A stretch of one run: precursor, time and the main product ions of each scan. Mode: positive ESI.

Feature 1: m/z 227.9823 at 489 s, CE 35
[
  186.9538 | 100
  210.0071 | 2
]

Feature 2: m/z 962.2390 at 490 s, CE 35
[
  815.5303 | 40
  872.5215 | 73
  873.8189 | 56
  881.7769 | 64
  907.3593 | 29
  911.6465 | 33
  917.8721 | 29
  934.1483 | 46
  934.8323 | 100
  943.7017 | 41
]

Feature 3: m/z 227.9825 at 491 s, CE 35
[
  186.8710 | 100
]

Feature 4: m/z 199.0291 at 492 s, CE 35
[
  80.9831 | 16
  82.9860 | 26
  92.9984 | 13
  95.0271 | 17
  97.0814 | 24
  107.0240 | 18
  111.0029 | 26
  114.1051 | 12
  121.0037 | 13
  157.9095 | 100
]

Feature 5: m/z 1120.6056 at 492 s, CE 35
[
  666.1482 | 9
  758.3143 | 33
  778.4810 | 35
  878.0099 | 33
  889.8323 | 20
  926.3788 | 26
  990.3810 | 100
]

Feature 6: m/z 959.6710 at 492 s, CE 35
[
  877.8394 | 53
  879.6637 | 100
  913.3122 | 30
  921.0417 | 42
  924.2532 | 27
]

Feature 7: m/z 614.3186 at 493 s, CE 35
[
  421.2471 | 29
  524.9820 | 25
  567.7902 | 87
  568.5438 | 38
  571.6742 | 26
  572.6014 | 38
  591.0291 | 60
  594.0162 | 70
  595.7960 | 83
  597.3286 | 100
]

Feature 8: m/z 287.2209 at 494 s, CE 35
[
  160.9903 | 9
  175.1476 | 10
  187.0436 | 14
  188.9680 | 9
  199.2285 | 8
  222.8750 | 18
  225.1342 | 14
  246.0153 | 25
  247.0013 | 13
  268.9079 | 100
]

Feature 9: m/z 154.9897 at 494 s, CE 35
[
  113.9007 | 100
]

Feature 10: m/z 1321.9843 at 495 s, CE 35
[
  543.1030 | 5
  878.2003 | 16
  978.1254 | 18
  979.0920 | 10
  990.2941 | 24
  1078.0872 | 17
  1090.1082 | 62
  1091.1045 | 6
  1190.1018 | 100
  1190.8479 | 9
]

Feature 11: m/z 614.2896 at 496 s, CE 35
[
  291.1184 | 20
  369.4470 | 28
  533.8693 | 18
  552.2598 | 17
  555.4987 | 46
  568.6810 | 12
  572.7805 | 13
  595.7297 | 100
  596.5369 | 24
  599.6500 | 52
]

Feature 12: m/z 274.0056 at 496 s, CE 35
[
  189.0986 | 11
  204.0987 | 7
  228.1734 | 17
  231.1617 | 10
  232.7877 | 100
  245.1147 | 10
  246.2469 | 16
  250.8955 | 7
  256.1033 | 26
  262.7449 | 9
]

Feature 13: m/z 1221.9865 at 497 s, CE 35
[
  778.0327 | 6
  867.0017 | 6
  878.1066 | 17
  890.1927 | 21
  978.1528 | 25
  979.3590 | 7
  990.1445 | 43
  1090.1504 | 100
  1091.2609 | 12
  1159.9517 | 5
]

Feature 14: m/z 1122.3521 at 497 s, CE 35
[
  678.0801 | 7
  767.2184 | 5
  778.0908 | 11
  878.0282 | 21
  879.0648 | 10
  890.0884 | 22
  890.9962 | 6
  970.1055 | 5
  990.1407 | 100
  991.1954 | 15
]

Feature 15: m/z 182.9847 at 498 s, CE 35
[
  141.8739 | 100
]

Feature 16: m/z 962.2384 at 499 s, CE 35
[
  876.8614 | 22
  925.8682 | 27
  944.8582 | 100
  945.6445 | 50
]

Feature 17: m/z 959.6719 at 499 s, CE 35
[
  431.0110 | 66
  862.4684 | 45
  870.8380 | 100
  914.0132 | 50
  916.4648 | 55
  924.3029 | 57
]

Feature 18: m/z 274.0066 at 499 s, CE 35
[
  196.1900 | 9
  217.1119 | 16
  228.0440 | 17
  232.2826 | 22
  233.0157 | 100
  237.2131 | 10
  245.8196 | 18
  250.7462 | 30
  256.1757 | 81
  260.0976 | 12
]

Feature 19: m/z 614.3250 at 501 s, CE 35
[
  314.9343 | 25
  405.3564 | 17
  549.5995 | 22
  568.1628 | 100
  570.0358 | 36
  573.1159 | 82
  577.9515 | 34
  593.4467 | 25
  595.9678 | 96
  597.0504 | 34
]

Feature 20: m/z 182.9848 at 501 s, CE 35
[
  141.8757 | 100
]

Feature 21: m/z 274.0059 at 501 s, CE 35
[
  188.0421 | 16
  203.0525 | 19
  217.1058 | 17
  228.1002 | 53
  230.0432 | 15
  232.9609 | 92
  237.8768 | 19
  255.2032 | 86
  256.0343 | 100
  256.7382 | 17
]

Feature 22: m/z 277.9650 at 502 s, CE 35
[
  176.8523 | 2
  231.1848 | 3
  233.9963 | 3
  235.1859 | 100
  250.1338 | 2
  259.3182 | 10
  260.0950 | 20
  263.1808 | 3
  266.0217 | 3
]

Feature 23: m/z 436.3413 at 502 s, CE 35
[
  177.1798 | 7
  347.8751 | 4
  391.1098 | 28
  392.1718 | 100
  396.1017 | 13
  401.6876 | 11
  407.3547 | 7
  408.2843 | 5
  419.3554 | 8
  420.0050 | 7
]

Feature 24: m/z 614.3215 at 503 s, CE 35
[
  357.3294 | 34
  467.8566 | 61
  501.0167 | 53
  526.6867 | 44
  539.5709 | 39
  567.8232 | 53
  570.6243 | 100
  585.9572 | 35
  595.8237 | 88
  596.7019 | 53
]

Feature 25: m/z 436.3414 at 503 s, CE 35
[
  148.9633 | 6
  227.1829 | 3
  278.8721 | 5
  378.1645 | 3
  390.3915 | 12
  391.1270 | 100
  394.8706 | 3
  411.1712 | 3
  417.9730 | 11
  419.1210 | 8
]

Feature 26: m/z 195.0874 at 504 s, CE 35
[
  89.0590 | 12
  133.0455 | 15
  137.9805 | 100
  151.0025 | 9
  153.9747 | 4
  177.0926 | 23
]

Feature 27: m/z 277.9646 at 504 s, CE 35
[
  149.1505 | 3
  219.1205 | 5
  232.0606 | 4
  235.2028 | 100
  237.0627 | 21
  256.9504 | 3
  260.2909 | 5
  268.2809 | 2
]

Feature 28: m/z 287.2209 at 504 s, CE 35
[
  183.0540 | 38
  188.8232 | 31
  199.1541 | 53
  224.9746 | 79
  227.1831 | 27
  240.9859 | 65
  244.0817 | 19
  245.1857 | 30
  245.9458 | 48
  269.3267 | 100
]

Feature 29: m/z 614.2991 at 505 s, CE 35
[
  225.1088 | 35
  232.9118 | 22
  467.9887 | 24
  484.1697 | 28
  516.8771 | 43
  567.8075 | 100
  570.9667 | 26
  595.8251 | 67
  597.0927 | 68
  599.8678 | 49
]

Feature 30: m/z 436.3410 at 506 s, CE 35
[
  149.0197 | 5
  390.4012 | 26
  391.1058 | 100
  391.8487 | 4
  394.6530 | 5
  401.2781 | 5
  407.0050 | 4
  412.8070 | 3
  417.8157 | 6
  418.4864 | 5
]

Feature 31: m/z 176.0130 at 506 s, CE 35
[
  119.8752 | 3
  129.9794 | 16
  135.0236 | 31
  136.9493 | 3
  146.9734 | 4
  148.0513 | 10
  152.9050 | 6
  154.8838 | 3
  158.0051 | 100
  158.9548 | 3
]

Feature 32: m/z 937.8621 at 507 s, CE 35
[
  415.1674 | 39
  449.1135 | 57
  634.3193 | 19
  684.9977 | 41
  685.7512 | 56
  857.6516 | 100
  892.0042 | 33
  894.9326 | 47
  919.9738 | 26
  923.5748 | 55
]

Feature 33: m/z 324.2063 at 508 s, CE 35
[
  212.1887 | 4
  268.1458 | 100
]

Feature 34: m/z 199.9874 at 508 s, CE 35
[
  158.8615 | 100
  182.0330 | 2
]

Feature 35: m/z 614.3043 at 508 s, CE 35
[
  469.2344 | 29
  527.5842 | 36
  568.2642 | 100
  572.0439 | 44
  573.8524 | 35
  578.4622 | 31
  596.1888 | 22
  598.7775 | 46
  599.7524 | 35
  603.8559 | 20
]

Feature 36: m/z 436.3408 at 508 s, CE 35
[
  149.1266 | 2
  279.1320 | 3
  391.0304 | 100
  394.7840 | 6
  417.8204 | 4
  418.9815 | 3
]

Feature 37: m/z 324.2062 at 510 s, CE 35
[
  212.1579 | 4
  268.1237 | 100
]

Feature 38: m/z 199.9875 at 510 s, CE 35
[
  158.9045 | 100
  181.9220 | 3
]

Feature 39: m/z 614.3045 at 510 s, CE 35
[
  554.8298 | 46
  568.1473 | 98
  572.9253 | 100
  573.5269 | 38
  578.5928 | 69
  587.9694 | 50
  589.7387 | 63
  595.6864 | 84
  596.3461 | 39
  599.7790 | 47
]

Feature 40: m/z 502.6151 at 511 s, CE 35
[
  356.9785 | 39
  383.6980 | 52
  389.3434 | 33
  457.5512 | 35
  461.0988 | 68
  461.8442 | 46
  467.2849 | 52
  485.0773 | 79
  489.2428 | 83
  493.6888 | 100
]

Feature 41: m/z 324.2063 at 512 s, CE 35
[
  212.0556 | 3
  268.1792 | 100
]

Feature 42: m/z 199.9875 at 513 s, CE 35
[
  158.8605 | 100
  181.9677 | 2
]

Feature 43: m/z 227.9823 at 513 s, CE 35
[
  186.8720 | 100
  209.9844 | 2
]

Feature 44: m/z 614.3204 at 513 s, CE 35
[
  383.4237 | 67
  509.4147 | 51
  524.2203 | 72
  533.6420 | 40
  567.9845 | 50
  569.5751 | 100
  578.2497 | 35
  579.0908 | 48
  595.9300 | 85
  596.8404 | 48
]

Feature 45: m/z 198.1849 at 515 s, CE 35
[
  69.0108 | 45
  81.0518 | 47
  83.0208 | 100
  93.0366 | 51
  95.0722 | 50
  97.0408 | 88
  107.0368 | 62
  120.9993 | 57
  156.9555 | 96
  179.9780 | 74
]

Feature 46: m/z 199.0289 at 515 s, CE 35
[
  69.0078 | 21
  80.9927 | 23
  83.0626 | 32
  92.9860 | 17
  95.0298 | 18
  96.9855 | 33
  106.9533 | 21
  110.9926 | 33
  120.9715 | 22
  157.9924 | 100
]

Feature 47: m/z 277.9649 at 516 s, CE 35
[
  137.1430 | 3
  175.1158 | 5
  177.1143 | 4
  231.0638 | 7
  231.9803 | 4
  235.1430 | 100
  236.2227 | 12
  236.9928 | 45
  259.2387 | 19
  259.9909 | 13
]

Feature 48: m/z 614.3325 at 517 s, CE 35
[
  501.4175 | 45
  524.0447 | 32
  570.8541 | 66
  572.5792 | 76
  573.4254 | 80
  585.5651 | 83
  595.5162 | 100
  596.2610 | 53
  598.8383 | 33
  604.9609 | 64
]

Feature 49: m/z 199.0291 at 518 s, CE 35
[
  68.9098 | 15
  81.0203 | 16
  83.0060 | 34
  93.0662 | 14
  94.9660 | 15
  97.0089 | 33
  107.0248 | 18
  111.1175 | 25
  121.0390 | 16
  157.9997 | 100
]

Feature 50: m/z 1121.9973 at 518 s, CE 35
[
  666.1210 | 6
  677.8772 | 9
  758.1396 | 4
  766.2977 | 9
  778.2433 | 18
  790.3920 | 12
  878.1201 | 30
  890.0942 | 32
  990.2310 | 100
  991.1382 | 19
]

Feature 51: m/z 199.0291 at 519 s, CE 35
[
  68.9251 | 14
  80.9361 | 17
  83.0156 | 31
  93.0635 | 14
  96.9386 | 28
  107.0347 | 20
  111.0743 | 26
  121.0960 | 18
  157.9744 | 100
  181.1413 | 14
]

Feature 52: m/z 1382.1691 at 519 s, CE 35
[
  1302.3489 | 32
  1315.1278 | 100
  1340.7698 | 71
]

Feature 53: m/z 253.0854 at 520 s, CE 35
[
  151.0511 | 70
  175.0410 | 19
  196.9987 | 20
  206.9739 | 13
  211.0990 | 16
  212.0593 | 30
  225.1347 | 51
  226.0189 | 11
  234.9579 | 100
  238.0582 | 18
]

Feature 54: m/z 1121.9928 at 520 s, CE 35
[
  421.2407 | 5
  758.3520 | 5
  767.1642 | 5
  778.1466 | 24
  779.1445 | 10
  790.2745 | 9
  878.0508 | 28
  879.2842 | 9
  890.1470 | 41
  990.1793 | 100
]

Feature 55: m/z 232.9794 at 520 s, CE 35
[
  177.0187 | 4
  191.8252 | 100
  209.8088 | 23
  215.1029 | 4
  218.0273 | 17
]

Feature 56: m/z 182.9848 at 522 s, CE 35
[
  141.8700 | 100
]

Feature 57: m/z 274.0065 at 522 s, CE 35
[
  175.2078 | 19
  198.9981 | 21
  201.0911 | 14
  213.0883 | 22
  217.1453 | 17
  232.2835 | 40
  233.1143 | 100
  247.1315 | 41
  250.9701 | 33
  256.1422 | 70
]

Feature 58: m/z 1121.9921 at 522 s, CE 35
[
  554.1312 | 7
  567.0180 | 8
  666.3634 | 6
  767.0783 | 6
  778.1597 | 12
  878.1108 | 26
  890.0177 | 23
  891.0775 | 7
  990.0962 | 100
  991.1726 | 6
]

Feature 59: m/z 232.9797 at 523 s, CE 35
[
  176.9476 | 3
  191.8254 | 100
  214.9646 | 3
  217.9035 | 15
]

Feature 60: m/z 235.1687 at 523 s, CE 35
[
  123.0348 | 4
  179.1421 | 100
  189.0414 | 6
  193.8885 | 26
  206.9236 | 5
  211.8234 | 3
  216.9474 | 18
  219.0882 | 2
]

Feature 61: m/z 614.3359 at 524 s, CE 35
[
  233.1148 | 26
  282.2161 | 20
  381.1911 | 41
  452.9565 | 39
  533.7646 | 34
  534.8865 | 46
  546.9270 | 52
  567.7327 | 38
  571.8596 | 100
  583.3323 | 32
]

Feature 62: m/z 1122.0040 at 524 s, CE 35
[
  666.9413 | 4
  766.0708 | 5
  778.1464 | 5
  779.2612 | 4
  877.9166 | 17
  878.9762 | 15
  890.1771 | 30
  891.0084 | 5
  990.2329 | 100
  991.1401 | 11
]

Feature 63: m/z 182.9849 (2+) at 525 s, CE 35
[
  141.8855 | 100
]

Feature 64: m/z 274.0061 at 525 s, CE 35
[
  135.0384 | 17
  167.9645 | 14
  172.9697 | 11
  217.1529 | 43
  231.9745 | 13
  232.8514 | 100
  251.0322 | 21
  255.0583 | 64
  256.1479 | 39
  258.9974 | 14
]

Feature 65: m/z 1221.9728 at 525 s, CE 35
[
  666.3174 | 5
  778.1943 | 6
  866.1818 | 9
  878.1798 | 17
  890.2037 | 15
  978.1765 | 15
  978.9381 | 4
  990.1298 | 41
  991.1792 | 7
  1090.2258 | 100
]

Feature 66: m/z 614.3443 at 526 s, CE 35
[
  467.4992 | 50
  519.3138 | 34
  535.9062 | 61
  568.0633 | 100
  569.3449 | 47
  577.6058 | 56
  595.7120 | 33
  597.4202 | 95
  602.3010 | 84
  604.9255 | 35
]

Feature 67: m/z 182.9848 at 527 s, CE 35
[
  141.8662 | 100
]

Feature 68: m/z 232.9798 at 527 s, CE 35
[
  176.9162 | 6
  191.7697 | 100
  194.9723 | 3
  209.8788 | 16
  215.1011 | 3
  217.9844 | 11
]

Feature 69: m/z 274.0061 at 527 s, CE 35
[
  173.1656 | 15
  199.1602 | 21
  203.2388 | 12
  229.0985 | 15
  232.9987 | 100
  245.1786 | 43
  247.2716 | 20
  255.1193 | 27
  255.9970 | 40
  259.2525 | 14
]

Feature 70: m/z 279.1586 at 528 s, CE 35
[
  110.9665 | 4
  149.0710 | 61
  166.9014 | 55
  201.1467 | 9
  204.8258 | 100
  232.8474 | 6
  238.0658 | 39
  243.0922 | 12
  261.0543 | 27
  264.2264 | 6
]

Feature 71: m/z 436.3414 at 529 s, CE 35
[
  149.0706 | 2
  339.2852 | 2
  384.8453 | 2
  391.0804 | 100
  394.9915 | 6
  419.3174 | 5
]

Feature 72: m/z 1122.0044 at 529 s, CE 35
[
  678.1282 | 9
  766.0946 | 10
  778.0848 | 18
  858.1284 | 7
  878.1628 | 31
  878.9846 | 12
  890.1367 | 51
  891.1311 | 7
  990.2429 | 100
  991.2340 | 26
]

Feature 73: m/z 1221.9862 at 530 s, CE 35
[
  766.2169 | 7
  778.1544 | 13
  878.0748 | 21
  879.1545 | 6
  890.0752 | 10
  978.1299 | 21
  979.0197 | 6
  990.2654 | 56
  1090.0825 | 100
  1091.0342 | 6
]

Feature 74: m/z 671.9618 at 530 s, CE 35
[
  430.2333 | 29
  570.3857 | 44
  575.3642 | 32
  592.4084 | 13
  627.6974 | 11
  628.3956 | 14
  630.7514 | 10
  634.2020 | 13
  642.7160 | 66
  663.5118 | 100
]

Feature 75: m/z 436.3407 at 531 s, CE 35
[
  148.9100 | 3
  278.8854 | 3
  378.9286 | 3
  389.7126 | 5
  391.0296 | 100
  394.9189 | 6
  418.0291 | 5
  423.3100 | 2
  430.8608 | 3
]

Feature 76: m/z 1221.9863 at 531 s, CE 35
[
  758.2017 | 8
  778.0738 | 7
  866.1918 | 8
  878.1746 | 15
  890.1737 | 18
  978.0863 | 17
  979.1215 | 12
  990.2437 | 45
  1090.1476 | 100
  1091.1086 | 18
]

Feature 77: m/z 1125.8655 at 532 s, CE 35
[
  1009.7994 | 100
  1107.2076 | 9
]

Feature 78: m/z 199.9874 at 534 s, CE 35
[
  158.8407 | 100
  182.0447 | 3
]

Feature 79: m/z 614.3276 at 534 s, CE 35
[
  378.9051 | 18
  437.0172 | 29
  529.8381 | 11
  542.7159 | 24
  562.1285 | 39
  569.9808 | 9
  571.0184 | 19
  596.0413 | 100
  596.8610 | 9
  612.1199 | 12
]

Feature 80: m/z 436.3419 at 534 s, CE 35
[
  330.8311 | 2
  389.8392 | 4
  391.0582 | 100
  395.1625 | 8
  417.8630 | 4
  419.3095 | 4
]

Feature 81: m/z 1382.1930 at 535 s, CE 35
[
  1318.0865 | 100
  1345.2810 | 35
]

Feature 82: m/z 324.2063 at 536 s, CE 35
[
  212.1229 | 3
  268.1746 | 100
]

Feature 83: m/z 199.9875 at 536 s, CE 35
[
  158.8968 | 100
  181.9999 | 4
]

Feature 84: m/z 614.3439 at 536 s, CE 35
[
  359.2009 | 9
  504.1070 | 10
  516.2098 | 13
  524.3890 | 12
  568.1768 | 9
  574.6729 | 11
  590.5748 | 8
  595.9596 | 100
  596.7664 | 10
  606.6596 | 14
]

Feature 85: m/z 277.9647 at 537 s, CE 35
[
  161.0932 | 2
  231.1116 | 3
  235.2358 | 100
  237.0220 | 35
  248.7834 | 4
  249.9005 | 4
  259.2209 | 11
  259.9783 | 12
]

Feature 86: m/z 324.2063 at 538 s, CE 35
[
  212.1858 | 3
  268.1751 | 100
]

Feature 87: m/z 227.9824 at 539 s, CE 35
[
  186.9714 | 100
]

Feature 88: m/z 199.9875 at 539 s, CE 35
[
  158.8801 | 100
  182.0453 | 3
]

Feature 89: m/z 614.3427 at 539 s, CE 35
[
  307.1935 | 55
  489.0308 | 31
  552.0459 | 52
  567.9349 | 63
  572.7126 | 47
  590.0034 | 83
  593.2432 | 70
  595.6467 | 100
  597.0159 | 48
  599.2184 | 48
]

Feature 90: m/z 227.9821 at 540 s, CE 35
[
  186.8746 | 100
  209.8917 | 3
]

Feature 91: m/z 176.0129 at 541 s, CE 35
[
  129.9785 | 10
  135.0433 | 42
  136.8552 | 6
  153.0131 | 4
  155.0712 | 3
  157.9163 | 100
  160.9330 | 3
]

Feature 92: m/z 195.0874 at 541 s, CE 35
[
  89.0011 | 12
  110.0083 | 3
  133.0401 | 17
  137.9969 | 100
  149.1078 | 2
  151.0847 | 8
  153.8498 | 3
  163.0764 | 2
  167.1316 | 4
  176.9436 | 27
]

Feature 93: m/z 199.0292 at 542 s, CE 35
[
  68.9595 | 19
  81.0613 | 18
  82.9552 | 42
  93.0634 | 17
  95.0153 | 21
  97.0303 | 37
  106.9521 | 22
  111.0739 | 28
  121.0813 | 29
  157.9108 | 100
]

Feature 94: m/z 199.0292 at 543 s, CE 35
[
  69.0619 | 15
  80.9697 | 14
  83.0765 | 30
  92.9394 | 14
  96.9641 | 31
  107.1157 | 21
  110.9684 | 28
  114.0018 | 16
  121.0858 | 16
  157.9918 | 100
]

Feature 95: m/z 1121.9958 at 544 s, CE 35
[
  533.9708 | 5
  758.6591 | 5
  767.2011 | 5
  778.1085 | 15
  790.3848 | 9
  878.1624 | 35
  890.2328 | 52
  990.0967 | 100
  990.9341 | 19
  991.5889 | 5
]

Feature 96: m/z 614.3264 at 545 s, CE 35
[
  568.0632 | 31
  569.9993 | 100
  576.5774 | 29
  584.0589 | 23
  596.1571 | 67
  596.8414 | 25
  598.6204 | 25
  601.9219 | 23
  603.9888 | 39
  605.4955 | 35
]

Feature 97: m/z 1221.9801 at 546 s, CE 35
[
  778.0031 | 5
  866.2075 | 5
  870.2393 | 4
  878.2113 | 21
  890.2109 | 15
  978.1354 | 13
  990.1779 | 67
  991.1249 | 5
  1070.2039 | 9
  1090.1312 | 100
]

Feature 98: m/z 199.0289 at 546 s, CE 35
[
  68.9824 | 19
  81.0093 | 15
  82.9582 | 29
  93.0109 | 14
  95.0650 | 20
  97.0658 | 34
  106.9654 | 18
  111.0197 | 31
  121.0841 | 24
  157.8984 | 100
]

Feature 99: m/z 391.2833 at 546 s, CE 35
[
  149.0701 | 100
  149.9510 | 22
  166.8187 | 17
  279.0522 | 11
  280.1415 | 9
  350.9572 | 10
  364.3885 | 4
  369.0290 | 6
  373.8469 | 6
  374.9685 | 13
]

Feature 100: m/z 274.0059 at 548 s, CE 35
[
  189.1129 | 26
  199.2026 | 23
  216.9244 | 38
  227.1428 | 20
  231.2512 | 69
  232.9568 | 97
  246.1329 | 28
  250.9888 | 38
  255.2642 | 100
  256.1197 | 56
]

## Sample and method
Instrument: LTQ-FT (Thermo Fisher Scientific)
This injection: blank or medium control
Study: LC-MS analysis of parsley
Accession: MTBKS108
